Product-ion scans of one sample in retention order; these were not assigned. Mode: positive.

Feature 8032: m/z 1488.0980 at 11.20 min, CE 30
strong [>40%]: [184.073]
weak [<10%]: [104.107; 106.028; 109.886; 129.099; 146.981; 253.041; 302.778; 302.802; 315.137; 318.025; 566.621; 571.463; 572.474; 573.472; 716.417; 822.191]

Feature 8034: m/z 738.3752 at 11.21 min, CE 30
strong [>40%]: [184.073]
weak [<10%]: [53.997; 57.012; 86.097; 86.939; 110.984; 120.966; 164.008; 192.131; 295.208; 302.794; 350.996; 459.716; 468.662; 528.081; 537.804; 541.827; 555.492; 558.997; 579.365; 701.813]

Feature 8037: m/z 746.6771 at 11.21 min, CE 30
strong [>40%]: [184.073; 384.326]
medium [10-40%]: [89.060; 198.088; 302.797; 702.946]
weak [<10%]: [168.910; 185.077; 239.909; 298.031; 399.968; 401.352; 668.301]

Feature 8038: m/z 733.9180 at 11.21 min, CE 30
strong [>40%]: [184.073]
medium [10-40%]: [185.077]
weak [<10%]: [60.081; 86.097; 125.000]

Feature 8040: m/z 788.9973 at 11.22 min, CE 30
strong [>40%]: [302.794]
medium [10-40%]: [60.005; 91.955; 194.868; 283.319; 369.317; 502.393; 576.544; 701.392]

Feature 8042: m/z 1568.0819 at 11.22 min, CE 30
strong [>40%]: [184.073]
weak [<10%]: [125.000; 185.077; 186.078; 302.780; 302.802]

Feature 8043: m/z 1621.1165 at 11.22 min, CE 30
strong [>40%]: [184.073]
weak [<10%]: [111.459; 125.000; 129.666; 181.902; 185.076; 213.422; 229.533; 302.790; 371.402; 426.142; 701.358; 779.416; 802.865; 874.389; 1119.267]

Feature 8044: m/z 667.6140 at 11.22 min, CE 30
strong [>40%]: [105.070; 386.341]
medium [10-40%]: [113.029; 131.960; 302.781; 302.803; 337.768; 384.324; 403.201; 503.846; 543.538; 598.511; 613.525]

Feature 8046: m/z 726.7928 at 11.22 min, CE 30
strong [>40%]: [67.006; 262.253; 302.780; 302.801; 701.878]
medium [10-40%]: [70.066; 104.939; 125.032; 144.049; 251.014; 378.860; 523.524]

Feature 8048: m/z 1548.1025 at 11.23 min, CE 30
strong [>40%]: [184.073]
weak [<10%]: [125.000; 302.789]

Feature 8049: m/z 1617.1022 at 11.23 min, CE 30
strong [>40%]: [184.073]
medium [10-40%]: [185.076]
weak [<10%]: [125.000; 186.078; 197.128; 302.778; 302.800; 721.011; 885.663; 1085.062; 1559.961]

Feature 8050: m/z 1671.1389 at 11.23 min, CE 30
strong [>40%]: [184.073]
medium [10-40%]: [302.788]
weak [<10%]: [125.000; 142.355; 157.847; 189.887; 213.240; 226.830; 246.474; 319.214; 343.988; 396.750; 481.706; 487.091; 630.917; 635.689; 721.056; 721.125; 765.236; 957.345; 1078.960; 1085.519; 1091.370]

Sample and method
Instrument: Thermo Q Exactive HF-X Orbitrap
This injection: run type: pooled QC; method: data-dependent MS2, positive mode; material: Hep3B Cells; chromatography: Reversed phase; Thermo Accucore C30 (150 x 2.1mm,2.6um)
Data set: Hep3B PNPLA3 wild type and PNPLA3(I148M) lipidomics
